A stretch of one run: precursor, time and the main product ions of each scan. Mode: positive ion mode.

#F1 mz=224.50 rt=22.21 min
67.055:31 79.055:46 81.069:32 91.055:44 93.070:95 95.085:27 107.085:47 119.085:18 121.100:39 131.084:23 133.100:19 135.080:41 145.100:22 149.024:30 149.094:43 153.091:18 163.147:93 167.105:19 187.145:38 189.161:19 205.158:100 207.170:24

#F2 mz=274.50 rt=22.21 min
57.071:9 67.055:10 69.071:4 71.086:6 81.070:11 95.087:10 109.102:4 121.102:8 123.117:6 133.101:5 135.118:6 149.024:100 150.027:10 158.154:7 163.147:4 205.087:7 219.212:5 251.201:6 256.301:7 263.239:6 270.280:43 271.283:13

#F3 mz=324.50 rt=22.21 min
57.069:19 69.070:20 81.069:25 95.085:24 109.100:20 121.101:24 133.100:19 139.110:23 185.115:41 239.237:31 241.180:31 259.200:17 263.236:19 281.251:34 291.236:24 297.279:23 309.245:18 312.361:93 313.272:100 314.276:27 315.254:38 319.294:27

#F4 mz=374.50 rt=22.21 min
81.070:23 95.087:22 106.086:37 133.099:19 135.117:30 149.025:55 247.245:24 265.255:41 311.295:23 319.300:35 336.330:36 337.315:30 339.291:57 343.264:29 354.335:67 357.299:63 358.294:25 361.274:26 363.301:46 369.347:49 370.352:22 372.350:100

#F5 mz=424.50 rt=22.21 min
133.099:17 149.025:30 171.140:100 195.126:24 307.267:38 387.330:35 389.341:30 391.333:32 393.326:19 399.329:22 401.338:26 403.357:66 404.360:23 405.368:60 406.361:28 407.340:18 411.332:52 413.339:39 415.353:19 417.340:39 419.343:25 421.346:22

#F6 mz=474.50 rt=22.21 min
163.150:27 205.161:32 223.172:100 239.153:28 279.234:33 403.359:76 404.362:29 405.371:30 411.331:27 413.345:29 415.359:43 417.369:30 421.370:67 429.340:34 431.357:60 433.371:48 447.351:76 449.364:43 457.365:46 463.374:34 465.371:51 467.379:44

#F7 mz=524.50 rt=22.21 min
199.171:27 263.239:16 279.234:14 281.250:27 391.359:31 457.405:15 465.375:23 467.391:27 475.389:16 483.386:18 485.401:38 501.397:88 502.400:39 503.409:85 504.415:47 505.332:21 505.424:15 507.348:15 517.388:27 519.406:36 521.421:100 522.426:65

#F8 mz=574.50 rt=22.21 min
239.166:17 279.235:28 281.249:26 391.359:14 503.412:25 521.422:57 522.427:26 523.438:11 539.434:16 551.374:17 553.389:63 554.396:24 555.404:21 557.364:31 558.374:14 559.472:49 560.476:20 561.415:100 562.420:33 562.486:18 563.424:28 565.447:12

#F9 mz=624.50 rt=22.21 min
307.265:24 593.478:21 601.486:31 603.408:23 603.511:27 605.421:45 606.447:33 607.451:47 608.450:27 609.451:100 610.186:23 610.454:40 611.452:32 613.444:32 615.444:55 616.447:25 617.455:85 618.462:39 619.483:78 620.484:33 621.488:45 622.451:26

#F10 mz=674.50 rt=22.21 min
184.073:24 307.264:57 308.268:16 650.467:72 651.460:100 652.467:49 653.456:50 655.414:32 657.447:30 658.460:18 659.443:37 660.458:16 661.404:38 662.421:24 663.465:78 664.450:44 665.440:53 666.452:27 667.441:32 671.416:57 672.425:30 672.525:18

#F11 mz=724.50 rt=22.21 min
184.073:100 185.077:9 307.263:24 701.558:26 702.562:16 703.433:10 703.573:73 704.578:36 705.582:16 707.494:12 709.512:15 711.434:14 713.463:12 715.442:58 716.446:29 716.556:29 717.451:15 717.556:25 718.550:23 719.576:9 721.515:26 722.522:14

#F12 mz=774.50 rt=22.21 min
184.074:35 185.078:8 307.265:2 737.457:9 738.459:4 739.460:3 754.532:3 755.534:2 756.552:7 757.557:6 758.570:100 759.571:70 760.580:48 761.587:21 762.592:7 765.534:3 766.562:5 767.570:3 768.557:4 769.563:3 770.562:5 772.522:2

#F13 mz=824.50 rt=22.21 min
184.075:41 761.458:18 762.451:7 800.568:9 801.576:9 803.498:17 804.551:33 805.560:20 806.572:100 807.578:59 808.584:55 809.588:30 810.607:36 811.625:24 812.635:20 813.604:14 815.577:7 817.561:8 819.557:6 820.531:72 821.536:43 822.539:31

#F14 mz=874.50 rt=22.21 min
575.507:17 599.506:20 601.521:11 603.534:25 627.539:14 850.595:27 851.552:100 852.558:55 853.556:39 854.565:42 855.571:13 856.583:14 857.518:23 858.574:18 859.557:21 861.556:10 866.594:13 869.565:10 870.615:41 871.606:22 872.565:10 874.502:28

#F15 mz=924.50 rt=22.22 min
625.520:42 626.522:23 627.535:97 628.538:39 901.528:75 902.531:68 903.524:74 904.559:48 906.270:26 907.520:33 908.549:23 909.273:24 909.540:52 910.575:40 911.448:51 911.594:26 913.469:26 914.633:100 915.641:52 918.553:25 921.533:28 922.015:23

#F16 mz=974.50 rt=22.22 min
487.340:31 489.350:37 503.310:40 505.324:32 507.277:35 523.252:38 524.251:31 527.295:28 539.423:40 952.555:37 952.710:35 954.627:52 955.642:71 958.644:84 959.659:69 960.603:52 961.460:33 963.468:100 963.593:28 964.458:38 965.492:59 967.631:35

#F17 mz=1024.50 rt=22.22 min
503.405:37 513.378:33 517.380:33 521.413:100 537.416:41 539.434:58 541.389:31 556.456:42 561.414:90 562.414:31 577.389:84 578.388:62 579.402:38 593.447:30 599.359:42 1002.695:29 1005.641:41 1006.777:39 1007.565:37 1010.674:31 1018.547:47 1021.546:35

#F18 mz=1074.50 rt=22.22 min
515.433:36 521.422:82 522.433:37 537.419:29 539.428:49 540.424:27 543.234:28 553.383:37 556.455:76 557.356:24 561.407:46 562.419:37 577.387:100 615.346:23 615.445:26 1056.854:31 1058.651:29 1061.631:50 1065.660:28 1065.753:26 1066.676:45 1068.664:32

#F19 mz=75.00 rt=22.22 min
50.014:2 51.024:3 52.028:2 53.003:16 53.039:7 54.002:2 55.055:3 56.051:3 58.028:4 58.067:2 58.886:2 59.050:100 60.045:18 61.030:19 61.056:2 65.039:4 67.984:2 69.045:10 70.065:6 72.045:2 72.081:2 73.063:3

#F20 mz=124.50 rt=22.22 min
55.055:14 58.066:18 59.050:100 61.065:16 65.039:42 67.054:12 73.065:28 77.039:29 79.055:14 91.055:22 92.054:14 93.058:16 103.052:11 106.068:13 107.072:14 108.082:18 109.079:15 114.094:14 118.088:36 120.081:17 121.028:27 122.097:29

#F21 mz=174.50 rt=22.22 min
55.054:10 57.070:11 59.050:8 73.065:12 91.054:8 93.067:15 102.090:17 107.086:7 115.055:8 117.061:7 120.080:8 135.110:15 149.023:28 149.114:7 150.027:9 157.086:8 158.098:11 158.153:100 159.157:13 163.125:12 168.074:8 170.094:15

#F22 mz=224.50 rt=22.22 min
67.053:33 79.054:39 81.069:32 91.053:36 93.069:74 95.084:20 105.069:18 107.084:43 119.085:19 121.101:38 131.084:28 133.099:19 135.080:48 135.116:19 145.100:21 149.024:46 149.095:39 163.147:92 187.147:30 205.157:100 206.161:21 207.170:19

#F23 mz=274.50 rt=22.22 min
55.055:6 57.070:10 67.055:12 69.070:8 81.071:17 95.086:12 97.103:5 107.086:5 109.103:7 121.102:7 123.117:6 135.118:7 137.133:5 149.024:100 150.027:9 158.154:6 245.228:7 251.201:7 256.301:7 263.239:8 270.281:42 271.286:10

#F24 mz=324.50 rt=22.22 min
57.069:24 69.069:18 81.069:26 95.084:31 97.100:21 109.100:19 121.102:24 139.112:19 185.117:35 239.237:22 241.181:38 270.279:20 281.247:57 282.252:25 297.280:27 304.300:20 307.259:18 312.362:95 313.276:100 314.279:27 315.252:38 319.292:23

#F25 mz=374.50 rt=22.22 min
81.071:21 95.087:27 97.102:20 106.087:42 133.099:25 135.118:28 149.025:66 247.245:27 265.254:54 311.295:26 319.301:45 336.325:39 337.324:28 339.291:71 343.262:24 354.337:51 357.300:55 363.310:35 369.349:58 370.351:25 372.150:25 372.349:100

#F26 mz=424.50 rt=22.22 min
133.100:24 149.024:31 171.138:100 195.124:24 263.237:25 307.263:36 385.312:25 387.328:66 388.328:23 389.341:39 391.338:39 401.341:33 403.355:98 405.362:96 406.361:40 407.333:24 411.329:73 412.328:27 413.339:54 417.339:47 419.344:45 421.356:40

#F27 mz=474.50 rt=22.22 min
163.149:27 205.161:30 223.171:100 279.234:37 403.359:82 413.345:33 415.358:46 417.366:27 421.368:75 422.371:26 429.345:32 431.353:66 432.358:26 433.370:52 447.352:74 448.354:30 449.364:40 457.366:41 463.377:29 465.374:40 467.376:39 469.388:33

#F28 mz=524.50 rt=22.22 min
199.171:26 263.239:18 279.234:15 281.249:26 391.359:33 457.404:17 465.374:22 467.391:30 475.393:17 483.387:16 485.401:37 501.395:97 502.399:38 503.409:84 504.414:45 505.332:23 507.344:16 515.415:20 517.388:25 519.406:36 521.420:100 522.425:64

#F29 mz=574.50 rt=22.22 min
239.167:19 263.240:13 279.234:32 281.250:26 391.358:15 503.414:28 521.422:65 522.428:36 539.435:18 550.629:13 551.376:15 553.388:60 554.393:26 555.387:21 557.364:33 558.370:13 559.470:48 560.477:21 561.415:100 562.424:38 562.488:16 563.427:22

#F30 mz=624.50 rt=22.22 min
307.264:24 547.480:24 575.470:23 591.463:24 601.485:29 603.403:23 603.515:23 605.422:41 606.442:33 607.452:41 608.454:24 609.452:100 610.183:30 610.457:38 611.457:34 613.435:23 615.440:49 617.456:75 618.464:30 619.481:65 620.488:30 621.485:39

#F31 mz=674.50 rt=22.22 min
184.073:24 307.263:67 308.266:17 633.454:14 650.470:73 651.464:100 652.467:40 653.445:42 655.426:29 657.436:32 658.492:16 659.433:29 660.449:23 661.430:38 663.451:83 664.454:48 665.446:53 666.450:22 667.443:23 671.411:71 672.415:26 672.527:21

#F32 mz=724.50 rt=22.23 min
184.072:100 307.261:27 699.540:8 701.547:22 702.542:18 703.572:66 704.575:32 705.461:9 705.582:10 706.519:8 707.543:8 713.447:7 715.441:45 716.441:18 716.546:31 717.454:15 717.555:23 718.558:14 719.470:8 719.565:8 721.500:22 722.509:11

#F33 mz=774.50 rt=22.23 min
184.073:38 185.078:10 307.267:2 737.455:9 738.462:3 739.463:3 756.556:7 757.558:6 758.568:100 759.571:71 760.580:54 761.586:23 762.590:7 763.562:4 765.535:4 766.564:5 767.572:3 768.581:3 769.562:3 770.537:6 771.545:3 772.554:3

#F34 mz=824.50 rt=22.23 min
184.074:39 761.454:13 762.455:6 800.547:7 801.574:7 803.494:18 804.549:29 805.550:20 806.568:100 807.571:56 808.584:55 809.588:28 810.597:37 811.618:18 812.636:21 813.599:9 814.591:6 817.569:8 819.579:6 820.525:81 821.532:56 822.530:29

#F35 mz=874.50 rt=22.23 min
575.502:20 599.503:20 600.508:13 603.544:17 627.536:11 850.557:18 851.556:100 852.555:56 853.546:36 854.559:34 855.567:30 856.565:21 857.526:19 858.566:16 859.533:20 862.564:10 864.580:11 866.575:15 869.558:12 870.611:37 871.582:29 872.587:18

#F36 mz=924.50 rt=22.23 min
298.995:22 625.518:24 627.531:52 628.540:31 651.542:15 887.577:20 901.517:100 902.534:47 903.547:32 904.571:21 905.506:20 907.542:25 908.523:16 909.540:48 910.589:33 911.546:17 914.648:37 915.620:42 916.649:28 919.456:16 919.561:16 921.485:22

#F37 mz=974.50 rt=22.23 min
487.338:43 503.301:36 507.283:61 521.414:40 523.262:79 545.275:36 951.563:37 951.653:53 953.591:87 954.613:65 955.690:51 956.618:43 958.656:54 959.609:54 959.679:36 961.641:44 963.466:100 964.499:44 965.480:51 965.670:36 971.587:58 972.632:34

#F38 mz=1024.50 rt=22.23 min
521.417:71 539.425:41 556.470:42 559.362:50 561.412:92 562.416:37 577.385:100 578.381:51 599.365:52 1002.678:50 1003.729:42 1005.664:78 1006.676:65 1009.617:92 1010.522:45 1011.628:53 1012.560:53 1013.545:82 1015.630:73 1019.577:39 1020.576:62 1020.744:65

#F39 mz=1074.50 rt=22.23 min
519.405:37 521.426:100 535.397:36 539.419:74 541.345:37 543.237:35 555.351:43 556.457:38 557.359:45 559.382:35 561.412:97 577.394:40 615.347:69 1052.728:38 1057.762:52 1064.716:45 1065.705:90 1066.719:62 1067.673:45 1068.673:78 1069.677:42 1070.660:66

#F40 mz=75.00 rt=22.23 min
50.015:2 51.023:7 52.030:3 53.003:12 53.040:12 54.038:1 55.053:4 58.029:2 58.067:3 59.050:100 60.046:31 60.081:4 61.030:20 65.039:8 66.047:3 67.057:2 67.990:4 69.045:15 70.069:5 72.047:3 72.081:3 73.066:4

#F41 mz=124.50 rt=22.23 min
51.023:14 58.068:32 59.050:100 65.039:41 72.082:19 73.065:41 77.038:23 78.035:16 79.053:21 91.054:23 93.059:23 95.085:14 106.066:31 107.075:24 108.076:27 109.009:20 109.074:25 114.093:18 118.087:54 121.029:29 121.070:16 122.097:46

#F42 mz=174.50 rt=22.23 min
55.054:14 57.069:12 67.054:9 69.070:8 73.065:13 81.070:13 91.054:14 93.067:18 102.092:19 107.084:12 117.055:8 130.067:10 131.085:9 135.105:15 149.024:26 156.080:9 158.096:13 158.155:100 159.094:10 159.157:11 163.037:8 170.096:15

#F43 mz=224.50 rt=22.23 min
55.055:17 67.055:36 69.071:16 79.055:47 81.071:34 91.055:36 93.071:83 95.086:28 107.087:41 109.102:20 119.087:21 121.102:43 131.086:23 135.082:46 145.102:18 149.023:39 149.097:39 163.149:88 167.108:16 187.151:34 205.160:100 207.175:19

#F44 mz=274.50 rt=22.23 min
55.055:5 57.071:8 67.055:9 81.070:14 95.086:13 121.102:8 123.118:6 133.103:6 135.118:8 137.134:6 147.119:5 149.025:100 150.029:9 158.155:7 205.088:6 245.227:10 251.204:6 256.303:5 261.227:5 263.240:14 270.282:43 271.283:9

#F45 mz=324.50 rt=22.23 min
57.071:20 69.071:22 81.071:29 95.087:38 121.102:28 123.117:19 147.079:22 185.119:59 241.179:25 245.230:21 263.240:24 279.238:18 281.252:53 297.282:24 299.260:19 304.302:20 312.362:83 313.273:100 313.368:21 314.275:32 315.255:32 319.297:24

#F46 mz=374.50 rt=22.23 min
95.086:29 106.087:36 121.102:28 123.116:26 135.118:35 149.023:58 247.242:48 265.254:76 319.263:32 319.299:25 333.283:30 336.329:29 339.290:84 343.263:62 354.335:53 357.294:89 361.275:40 363.315:36 369.351:51 370.348:38 371.321:26 372.345:100

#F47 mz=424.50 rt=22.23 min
149.024:29 171.138:86 307.264:36 385.317:36 387.328:56 389.338:42 391.332:30 399.326:31 401.336:39 403.356:92 404.359:38 405.368:100 406.363:39 407.336:28 411.327:84 412.329:34 413.340:60 415.351:31 417.342:51 419.343:45 420.337:23 421.356:47

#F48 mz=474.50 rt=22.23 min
163.150:28 205.160:32 223.170:100 263.239:27 279.234:29 403.359:83 404.363:29 413.344:31 415.359:49 421.369:71 429.341:28 431.355:63 432.356:27 433.368:62 439.358:27 447.350:75 448.355:30 449.365:39 457.366:38 465.372:40 467.377:38 469.385:40

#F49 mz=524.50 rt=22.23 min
199.170:28 263.238:19 281.249:28 391.358:33 457.400:17 465.377:23 467.390:29 475.390:20 483.388:18 485.400:34 501.395:90 502.397:39 503.409:89 504.413:45 505.328:25 505.418:17 507.345:18 515.429:20 517.385:24 519.404:33 521.419:100 522.424:69

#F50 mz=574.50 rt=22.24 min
239.165:18 263.239:14 279.233:38 281.248:28 391.359:16 503.411:33 521.420:67 522.424:31 523.434:14 539.432:21 551.372:16 553.388:58 554.392:26 555.382:16 557.363:34 558.367:17 559.469:61 560.475:25 561.414:100 562.419:39 562.482:15 563.423:28

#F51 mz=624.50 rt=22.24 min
281.249:22 307.267:29 547.474:22 591.471:25 601.491:31 603.506:28 605.426:46 606.456:34 607.448:48 608.454:25 609.452:100 610.190:32 610.458:37 611.459:30 613.439:24 615.443:50 616.446:26 617.458:77 618.460:36 619.483:75 620.485:37 621.486:22

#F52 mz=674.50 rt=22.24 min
184.073:28 307.262:69 633.450:20 650.463:87 651.457:100 652.459:45 653.451:28 655.424:38 657.438:38 659.431:35 660.433:25 661.429:42 662.436:20 663.464:76 664.453:49 665.438:55 666.440:27 667.438:35 669.398:27 671.410:76 672.416:33 672.513:23

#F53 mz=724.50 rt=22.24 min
184.075:100 185.079:8 307.265:18 701.446:11 701.554:20 702.564:21 703.467:9 703.574:63 704.583:33 705.493:9 705.578:13 706.533:15 707.483:14 715.444:54 716.445:26 716.553:36 717.450:19 717.556:21 718.473:9 719.549:19 721.515:22 722.511:17

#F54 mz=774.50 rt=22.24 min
184.073:36 185.077:9 737.456:10 738.454:5 739.459:4 756.557:7 757.555:6 758.570:100 759.572:69 760.465:3 760.582:55 761.589:23 762.592:8 763.557:3 765.548:4 766.560:5 767.569:3 768.580:3 769.564:3 770.529:8 771.536:5 772.529:3

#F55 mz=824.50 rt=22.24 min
184.074:39 761.455:15 762.456:8 800.566:10 801.564:10 802.588:8 803.498:16 804.550:34 805.564:19 806.572:100 807.577:53 808.583:56 809.591:29 810.602:33 811.635:25 812.636:18 813.617:11 816.584:8 817.560:9 820.530:75 821.534:42 822.540:26

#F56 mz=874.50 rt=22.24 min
575.499:20 599.500:27 603.535:21 627.530:10 850.576:28 851.550:100 852.546:62 853.536:36 854.562:43 855.545:31 856.545:21 857.516:37 858.572:22 859.566:22 861.561:11 863.551:10 866.575:10 867.599:14 870.602:47 871.593:31 872.576:11 874.493:36

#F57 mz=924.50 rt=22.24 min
298.989:20 627.531:40 628.547:27 901.517:100 902.513:76 903.545:25 904.493:22 907.541:32 908.574:39 909.542:57 910.558:48 911.432:35 911.568:39 912.596:23 913.570:23 914.637:46 915.640:48 916.634:20 918.466:23 921.502:22 922.505:26 924.509:38

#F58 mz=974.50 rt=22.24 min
487.342:63 493.375:58 503.312:100 505.336:69 521.422:54 524.259:59 526.291:57 529.304:61 530.311:51 556.455:48 950.669:58 951.620:90 954.638:70 957.644:86 958.651:57 959.621:66 962.600:84 963.435:63 963.495:91 964.486:50 965.494:98 966.536:50

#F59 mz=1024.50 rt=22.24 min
507.341:40 521.423:38 536.422:33 539.427:45 558.401:23 561.413:100 562.420:37 575.363:24 577.390:71 599.361:35 1000.691:26 1001.637:39 1002.609:37 1004.698:34 1006.677:49 1007.698:24 1011.617:29 1015.673:41 1017.701:45 1018.706:25 1019.643:49 1020.044:29

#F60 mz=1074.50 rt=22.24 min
521.421:45 522.418:30 527.248:19 539.437:28 543.230:19 545.236:24 549.379:22 553.387:24 561.413:100 562.417:26 577.386:44 578.380:22 579.409:20 1053.687:24 1062.642:29 1062.734:21 1065.731:42 1066.801:30 1067.622:22 1068.681:35 1069.687:20 1071.807:23

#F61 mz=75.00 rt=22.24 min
51.022:2 52.033:4 53.001:14 53.037:9 55.053:3 56.048:3 58.031:5 58.065:4 58.866:1 59.048:100 60.044:19 60.081:1 61.031:16 63.023:2 63.997:1 65.036:5 66.041:2 68.049:1 69.043:16 70.064:5 72.080:3 73.063:1

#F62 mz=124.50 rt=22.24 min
55.055:16 58.066:21 59.049:100 60.045:12 65.039:46 70.065:11 72.080:18 73.064:33 77.039:34 79.055:12 80.051:12 91.054:25 93.057:24 106.066:15 108.082:24 109.010:20 114.090:12 118.086:39 120.080:13 121.028:17 121.089:13 122.098:32

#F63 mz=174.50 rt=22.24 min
55.053:12 57.070:13 69.069:11 73.065:13 81.070:10 93.068:14 102.092:16 107.085:11 117.059:14 133.101:12 135.108:14 149.024:30 152.144:10 156.080:9 158.095:14 158.155:100 159.157:12 163.042:10 163.124:11 163.147:13 170.097:18 172.103:15

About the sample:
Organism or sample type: Homo sapiens
Acquired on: TripleTOF 5600+
Study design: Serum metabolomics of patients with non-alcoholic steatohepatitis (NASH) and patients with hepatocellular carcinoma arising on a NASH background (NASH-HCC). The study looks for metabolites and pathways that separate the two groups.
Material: serum
Method: SWATH positive mode
Clinical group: NASH without carcinoma
Dataset: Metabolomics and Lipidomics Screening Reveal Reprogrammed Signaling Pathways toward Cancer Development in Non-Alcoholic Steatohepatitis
